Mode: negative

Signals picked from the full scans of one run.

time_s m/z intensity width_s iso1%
240 607.159 3.1e1 3 -
241 727.247 2.6e1 3 -
241 101.029 9.5e0 4 -
241 326.107 7.1e0 4 -
242 494.100 1.3e1 3 -
242 306.073 1.3e1 4 -
242 1256.384 1.2e1 5 -
242 307.086 1.0e1 4 -
242 112.986 9.1e0 3 -
243 118.994 6.1e0 5 -
243 605.095 3.6e1 3 -
244 604.086 3.1e1 4 -
244 537.198 1.6e1 2 -
244 514.010 1.2e1 5 -
244 162.985 1.0e1 8 -
244 178.973 8.1e0 5 -
244 460.127 1.9e1 4 -
244 925.345 1.2e1 6 -
244 101.938 6.1e0 3 -
245 102.945 2.3e1 5 -
245 800.170 6.1e0 5 -
245 809.130 9.1e0 3 -
245 101.938 6.1e0 3 -
246 478.076 1.5e1 5 -
246 183.018 1.6e1 4 -
246 117.927 9.1e0 7 -
246 439.055 4.1e0 5 -
247 737.134 8.7e0 3 -
247 357.147 8.1e0 5 -
247 103.923 1.8e1 6 -
247 146.940 1.4e1 3 -
247 162.887 8.1e0 6 -
248 419.138 8.1e0 3 -
248 611.138 1.5e1 6 -
248 100.929 6.1e0 5 -
248 566.201 4.1e0 4 -
249 205.053 1.8e1 3 -
249 493.070 7.1e0 5 -
249 674.615 3.3e1 3 97
249 1394.257 2.8e1 5 -
249 325.089 2.4e1 3 -
249 696.604 2.0e1 3 -
249 145.934 7.1e0 7 -
249 482.065 6.1e0 5 -
250 1297.343 2.0e1 4 -
250 183.012 1.4e1 5 -
250 723.572 1.0e1 4 -
250 656.662 5.1e0 3 -
250 387.113 7.1e0 4 -
250 577.133 5.1e0 5 -
251 1361.343 1.8e1 5 -
251 651.108 1.2e1 3 -
252 533.164 3.5e1 3 -
252 433.207 2.1e1 4 -
252 739.218 1.7e1 5 -
252 1371.365 1.6e1 4 -
253 102.949 2.3e1 15 -
253 770.200 2.2e1 3 -
253 492.105 9.1e0 7 -
253 181.017 5.1e0 4 -
254 431.196 1.9e1 3 -
254 206.971 1.9e1 5 -
254 385.119 1.8e1 4 -
255 193.053 9.1e0 8 -
255 778.260 1.2e1 5 -
255 754.188 1.0e1 3 -
255 100.934 9.1e0 6 -
256 695.078 4.1e1 4 -
256 808.996 1.9e1 4 -
256 523.947 6.1e0 5 -
256 160.041 2.3e1 4 -
256 613.219 2.0e1 4 -
256 711.076 1.9e1 5 -
256 681.121 1.4e1 3 -
256 723.087 1.0e1 4 -
257 611.153 3.5e1 4 -
257 889.335 1.5e1 2 -
257 668.195 2.7e1 3 -
257 971.223 2.1e1 5 -
257 609.173 1.8e1 4 -
257 437.076 1.7e1 3 -
257 567.171 1.5e1 5 -
257 448.012 1.0e1 5 -
257 655.191 6.1e0 5 -
257 377.039 6.1e0 4 -
258 113.023 3.0e1 4 -
258 481.978 1.4e1 4 -
258 303.103 1.2e1 4 -
258 363.090 1.2e1 4 -
258 536.971 2.8e1 4 -
258 657.154 2.5e1 3 52
258 409.092 1.4e1 4 -
259 635.108 1.0e1 4 -
259 102.949 2.2e1 9 -
260 657.660 1.6e1 4 81
260 565.083 7.1e0 4 -
260 871.335 1.5e1 3 -
260 519.167 1.3e1 5 -
260 103.924 1.1e1 8 -
260 784.167 1.1e1 4 -
260 634.112 1.0e1 4 -
261 519.157 1.1e1 5 -
261 186.117 1.0e1 4 -
261 145.933 9.1e0 5 -
261 821.215 8.1e0 5 -
262 100.935 8.4e0 2 -
262 513.213 8.1e0 4 -
262 162.988 7.1e0 7 -
262 756.242 1.3e1 3 -
262 478.081 4.1e0 3 -
263 115.922 2.0e1 8 -
263 826.240 1.6e1 3 -
263 117.930 1.5e1 5 -
263 128.924 4.1e0 3 -
263 118.993 5.8e0 10 -
263 945.328 5.1e0 5 -
263 229.022 5.1e0 5 -
264 523.211 3.4e1 3 -
264 146.942 1.4e1 8 -
264 112.986 4.3e0 4 -
265 697.204 2.3e1 4 -
265 100.929 6.1e0 4 -
265 510.184 3.3e1 4 -
266 206.978 1.2e1 4 -
266 492.138 8.1e0 3 -
266 359.155 3.7e1 2 -
266 581.190 2.8e1 3 -
266 145.929 9.1e0 4 -
267 777.257 2.8e1 4 -
267 741.229 8.1e0 4 -
267 134.989 1.1e1 8 -
267 728.191 8.1e0 4 -
268 617.267 3.6e1 3 -
268 973.363 1.2e1 3 -
269 103.918 9.5e0 3 -
269 206.971 1.2e1 3 -
269 611.161 8.2e0 4 -
270 162.985 1.0e1 9 -
270 445.039 1.6e1 3 -
270 117.935 8.1e0 4 -
270 103.923 6.5e0 3 -
271 532.974 3.5e1 4 -
271 580.973 2.5e1 4 -
271 331.017 1.3e1 3 -
271 628.963 1.0e1 4 -
271 152.897 2.5e1 5 -
271 1025.278 2.2e1 4 -
271 550.004 2.0e1 4 -
271 692.894 1.9e1 3 -
271 494.084 6.1e0 4 -
272 466.078 1.8e1 4 -
272 289.086 2.0e1 4 -
272 919.294 7.1e0 4 -
272 620.986 5.7e0 3 -
274 487.119 3.2e1 5 -
274 526.123 2.2e1 4 -
274 421.163 1.8e1 4 -
274 722.246 1.7e1 7 -
275 557.045 9.1e0 4 -
275 161.045 6.1e0 5 -
276 665.132 3.1e1 4 -
276 749.005 1.1e1 3 -
277 795.235 3.8e1 5 -
277 777.002 2.0e1 3 -
277 728.026 1.6e1 3 -
277 103.923 1.2e1 5 -
277 667.050 1.2e1 3 -
277 578.690 1.0e1 4 -
277 640.150 3.7e1 3 -
277 173.871 1.2e1 5 -
277 702.018 8.1e0 3 -
278 861.326 2.4e1 4 -
278 745.266 1.2e1 4 -
279 815.257 4.1e0 3 -
279 959.369 3.1e1 5 -
279 218.866 1.0e1 4 -
279 778.264 7.1e0 4 -
280 100.937 9.8e0 4 -
280 618.102 3.2e1 2 -
280 134.984 1.2e1 6 -
281 102.949 2.7e1 16 -
281 748.230 4.1e0 4 -
282 117.931 1.5e1 8 -
282 720.043 1.2e1 4 -
282 103.918 1.0e1 6 -
282 482.066 7.1e0 7 -
282 616.102 6.1e0 4 -
282 575.127 2.0e1 4 -
282 146.941 1.7e1 5 -
283 601.239 7.1e0 4 -
283 925.244 5.6e0 4 -
283 101.024 9.1e0 4 -
283 797.245 6.1e0 4 -
284 510.186 1.4e1 3 -
284 193.048 9.1e0 4 -
285 493.209 5.0e0 5 -
285 113.023 4.1e0 4 -
285 921.303 7.1e0 5 -
286 100.932 1.3e1 7 -
286 112.984 7.1e0 7 -
287 145.931 1.0e1 8 -
287 385.144 2.4e1 4 -
288 633.102 9.1e0 3 -
288 1127.385 4.1e0 3 -
288 604.060 2.8e1 4 -
288 562.060 2.0e1 3 -
288 530.107 9.1e0 3 -
288 118.988 8.1e0 4 -
288 809.224 5.1e0 4 -
288 464.143 5.1e0 6 -
289 225.114 2.3e1 4 -
289 575.142 5.1e0 5 -
290 345.116 2.6e1 4 -
290 117.927 1.4e1 4 -
290 806.131 1.2e1 4 -
290 584.132 1.7e1 4 -
290 162.984 1.1e1 5 -
291 1375.311 3.5e1 5 -
291 665.656 1.8e1 4 -
291 761.255 1.1e1 3 -
291 137.008 3.9e1 25 -
291 103.921 1.2e1 7 -
292 155.107 2.4e1 2 -
293 505.132 3.9e1 4 -
293 832.989 2.3e1 5 -
293 195.061 1.8e1 5 -
293 965.332 1.6e1 4 -
293 1128.072 3.5e1 4 64
293 351.014 2.2e1 4 -
294 480.009 3.8e1 6 -
294 423.001 3.7e1 7 -
294 371.056 3.3e1 5 -
294 1043.181 2.9e1 4 -
294 465.927 2.5e1 8 -
294 150.023 2.0e1 3 -
294 419.984 1.1e1 7 -
294 807.311 3.5e1 4 -
294 1253.412 1.1e1 3 -
295 803.037 3.3e1 9 -
295 579.137 3.1e1 5 -
295 745.064 2.7e1 4 -
295 151.040 2.4e1 4 -
295 710.129 1.9e1 4 -
295 746.052 1.5e1 6 -
295 117.931 1.2e1 11 -
295 446.114 3.9e1 5 -
295 203.071 3.3e1 4 -
295 699.112 2.8e1 7 -
295 115.920 2.7e1 8 -
295 723.134 2.4e1 4 -
295 490.973 1.4e1 4 -
296 778.064 3.1e1 4 -
296 617.062 3.0e1 9 -
296 1125.037 2.7e1 3 -
296 226.072 1.6e1 2 -
296 757.111 1.2e1 3 -
296 1138.072 1.1e1 3 -
296 848.980 3.6e1 5 -
296 777.055 3.2e1 7 -
296 600.933 2.2e1 3 -
296 772.048 1.5e1 7 -
297 658.068 1.0e1 3 -
298 1285.335 1.8e1 3 -
298 716.031 2.8e1 6 -
298 358.026 1.4e1 3 -
298 423.995 1.0e1 4 -
298 883.953 8.1e0 3 -
299 231.931 3.5e1 4 -
299 619.045 2.3e1 4 -
299 814.987 1.9e1 3 -
299 1076.180 1.0e1 4 -
299 463.942 3.9e1 7 -
299 729.063 3.0e1 5 -
299 437.990 2.4e1 4 -
299 787.983 2.0e1 4 -
300 802.988 3.5e1 4 -
300 830.952 1.7e1 4 -
300 767.028 1.3e1 6 -
300 121.030 1.2e1 2 -
300 403.121 1.1e1 4 -
300 1069.120 6.5e0 3 -
300 526.996 2.0e1 4 -
301 396.992 1.6e1 3 -
301 554.919 2.1e1 2 -
302 856.336 1.3e1 2 -
302 1179.263 1.3e1 4 -
302 509.931 1.1e1 3 -
303 146.939 1.2e1 7 -
303 547.132 6.1e0 5 -
304 102.951 2.0e1 5 -
305 161.048 6.1e0 4 -
306 137.005 3.7e1 3 -
306 811.287 9.1e0 4 -
307 728.065 9.1e0 4 -
307 686.266 5.8e0 4 -
307 532.091 2.2e1 3 -
307 445.119 1.2e1 7 -
307 563.143 9.1e0 7 -
308 183.012 1.4e1 6 -
308 190.927 7.5e0 4 -
308 611.113 1.9e1 5 -
309 102.952 2.5e1 3 -
309 615.207 1.2e1 2 -
309 224.063 1.1e1 7 -
309 205.125 9.1e0 5 -
310 137.008 3.7e1 11 -
310 117.929 1.4e1 5 -
310 484.001 1.5e1 2 -
310 122.059 1.1e1 3 -
311 114.937 7.1e0 5 -
311 434.053 4.2e1 4 -
311 353.102 2.1e1 4 -
311 178.977 1.0e1 3 -
311 825.348 8.3e0 3 -
312 680.156 1.1e1 6 -
312 100.935 1.2e1 5 -
312 341.102 1.1e1 4 -
312 801.200 4.1e0 5 -
313 222.049 1.5e1 5 -
313 103.923 1.2e1 8 -
313 113.022 7.0e0 8 -
313 751.186 1.3e1 3 -
313 821.322 1.0e1 5 -
314 102.948 2.4e1 7 -
314 996.354 1.8e1 3 -
315 731.055 2.1e1 6 -
315 173.871 9.1e0 4 -
315 923.316 6.1e0 3 -
315 121.029 3.0e1 4 -
315 183.012 1.4e1 10 -
315 449.155 1.1e1 4 -
315 790.225 1.0e1 4 -
315 933.239 4.1e0 6 -
316 416.112 1.1e1 4 -
317 789.226 2.2e1 3 -
317 103.919 1.5e1 11 -
317 563.016 1.1e1 3 -
317 100.945 7.1e0 3 -
317 101.936 1.0e1 3 -
317 708.132 6.1e0 5 -
317 112.987 5.1e0 5 -
318 577.005 4.1e1 5 -
318 753.236 3.8e1 4 -
318 754.219 1.8e1 6 -
318 562.011 1.4e1 5 -
318 145.929 1.2e1 4 -
318 119.052 1.1e1 6 -
318 615.236 1.2e1 5 -
318 115.005 6.1e0 5 -
319 635.049 7.1e0 3 -
319 532.084 2.5e1 4 -
319 174.874 9.1e0 4 -
320 134.986 1.0e1 6 -
320 782.294 8.1e0 4 -
321 759.251 2.7e1 8 -
321 977.262 5.3e0 3 -
321 997.343 5.1e0 4 -
321 533.080 1.1e1 4 -
322 795.233 9.1e0 5 -
322 146.938 1.0e1 4 -
323 577.143 1.5e1 7 -
323 939.304 5.1e0 5 -
323 133.010 1.7e1 3 -
323 145.933 9.1e0 4 -
324 501.158 3.6e1 2 -
324 577.176 1.3e1 4 -
324 117.930 1.3e1 12 -
324 745.262 1.2e1 3 -
324 602.212 7.1e0 4 -
324 179.109 3.6e1 4 -
324 223.102 3.6e1 6 -
324 679.149 1.8e1 6 -
324 772.125 9.1e0 5 -
325 1030.242 1.7e1 4 -
325 100.931 1.7e1 4 -
325 135.119 1.5e1 4 -
325 173.867 1.0e1 4 -
325 699.257 6.1e0 4 -
325 307.087 1.5e1 4 -
326 613.153 3.9e1 5 -
326 732.093 3.0e1 3 -
326 607.156 3.0e1 4 -
326 762.014 2.8e1 5 -
326 678.150 3.2e1 4 -
326 277.074 2.6e1 5 -
326 695.091 2.1e1 4 71
326 224.062 1.2e1 5 -
326 718.116 1.1e1 4 -
326 112.989 9.1e0 7 -
326 727.081 7.0e0 5 -
327 349.088 2.5e1 4 -
327 808.030 2.8e1 5 -
327 535.310 2.3e1 4 -
327 206.975 1.1e1 6 -
328 681.376 2.1e1 5 -
328 387.152 1.9e1 4 -
328 728.062 1.7e1 6 -
328 929.241 8.6e0 3 -
328 688.074 7.1e0 6 -
328 178.975 7.1e0 4 -
